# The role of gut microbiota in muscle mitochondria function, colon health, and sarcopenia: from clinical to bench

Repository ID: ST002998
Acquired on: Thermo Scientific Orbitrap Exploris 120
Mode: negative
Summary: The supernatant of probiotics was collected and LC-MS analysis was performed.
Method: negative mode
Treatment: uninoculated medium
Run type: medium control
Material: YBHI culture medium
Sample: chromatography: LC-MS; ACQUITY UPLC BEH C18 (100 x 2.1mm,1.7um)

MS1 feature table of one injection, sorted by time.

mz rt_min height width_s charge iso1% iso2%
418.2 0.70 1.7e5 5 - - -
354.2 0.71 2.3e6 7 1 39 -
181.1 0.71 1.1e6 5 - - -
499.2 0.71 6.2e5 3 - - -
513.2 0.71 4.4e5 3 - - -
401.2 0.71 3.4e5 3 - - -
385.2 0.71 3.3e5 3 - - -
539.2 0.71 3.2e5 3 - - -
404.2 0.71 1.9e5 5 - - -
278.1 0.72 3.1e6 4 - - -
333.1 0.72 2.9e6 5 - - -
271.2 0.72 2.3e6 9 - - -
343.1 0.72 1.5e6 4 - - -
159.0 0.72 8.0e5 9 - - -
600.2 0.72 5.2e5 3 - - -
523.3 0.72 3.6e5 7 - - -
471.2 0.72 3.0e5 5 - - -
412.2 0.72 2.6e5 9 - - -
280.1 0.72 1.8e5 11 - - -
106.0 0.72 1.5e5 8 - - -
345.1 0.73 1.4e6 7 - - -
264.1 0.73 1.3e6 7 - - -
138.1 0.73 1.2e6 5 - - -
122.1 0.73 7.9e5 7 - - -
116.1 0.73 7.0e5 9 - - -
108.0 0.73 4.5e5 5 - - -
204.0 0.73 2.8e5 8 - - -
367.2 0.73 2.3e5 5 - - -
103.0 0.73 2.2e5 8 - - -
454.2 0.73 2.1e5 5 - - -
221.1 0.74 1.1e6 5 - - -
357.2 0.74 7.4e5 4 - - -
403.2 0.75 4.8e5 6 - - -
118.0 0.75 2.4e5 5 - - -
272.1 0.77 2.1e6 7 - - -
225.1 0.77 1.2e6 10 - - -
276.0 0.77 9.0e5 8 - - -
258.1 0.77 7.8e5 7 - - -
300.1 0.77 5.9e5 5 - - -
178.1 0.77 3.6e5 5 - - -
338.1 0.77 3.1e5 11 - - -
391.2 0.77 2.1e5 7 - - -
369.1 0.77 2.0e5 16 - - -
144.0 0.77 2.0e5 11 - - -
227.1 0.78 3.0e6 3 - - -
182.1 0.78 2.9e6 4 - - -
283.1 0.78 2.7e6 4 - - -
75.0 0.78 1.1e6 10 - - -
374.2 0.78 8.2e5 11 - - -
326.1 0.78 7.3e5 3 - - -
180.1 0.78 6.3e5 6 - - -
177.0 0.78 5.7e5 9 - - -
117.0 0.78 5.4e5 10 - - -
359.2 0.78 2.2e5 4 - - -
324.1 0.78 2.0e5 9 - - -
356.2 0.78 1.6e5 4 - - -
172.1 0.79 1.3e6 9 - - -
315.1 0.79 1.1e6 5 - - -
266.1 0.79 3.0e5 4 - - -
96.0 0.79 2.1e5 5 - - -
233.1 0.80 1.8e6 4 - - -
331.1 0.81 2.4e6 4 1 37 -
127.0 0.81 1.9e6 9 - - -
119.0 0.81 1.5e6 3 - - -
269.1 0.81 1.2e6 17 - - -
289.2 0.81 7.8e5 6 - - -
192.0 0.81 7.3e5 5 - - -
270.1 0.81 4.4e5 3 - - -
251.1 0.81 1.8e5 5 - - -
371.1 0.81 1.8e5 6 - - -
305.1 0.82 2.5e6 3 - - -
256.1 0.82 1.5e6 5 - - -
191.0 0.82 1.3e6 9 - - -
321.1 0.82 1.1e6 3 - - -
372.2 0.82 2.6e5 5 - - -
517.2 0.82 2.0e5 5 - - -
408.2 0.82 1.5e5 5 - - -
157.1 0.83 2.0e6 4 - - -
363.2 0.84 1.1e6 9 - - -
265.1 0.84 9.0e5 19 - - -
459.2 0.86 3.4e5 10 - - -
227.1 0.87 7.9e5 4 - - -
229.1 0.88 9.0e5 10 - - -
341.1 0.88 7.8e5 4 - - -
335.1 0.88 5.3e5 8 - - -
397.1 0.88 3.4e5 7 - - -
299.1 0.89 2.3e6 7 - - -
395.1 0.89 1.3e6 3 - - -
277.0 0.89 3.0e5 11 - - -
132.1 0.90 4.7e5 5 - - -
370.2 0.90 2.4e5 11 - - -
298.1 0.90 2.2e5 5 - - -
180.0 0.91 8.7e5 9 - - -
310.1 0.91 6.6e5 5 - - -
151.0 0.91 1.9e5 4 - - -
384.1 0.92 5.9e5 5 - - -
372.2 0.92 2.5e5 3 - - -
428.2 0.93 3.1e6 13 1 25 15
242.2 0.93 2.0e6 2 - - -
290.1 0.93 1.7e6 11 - - -
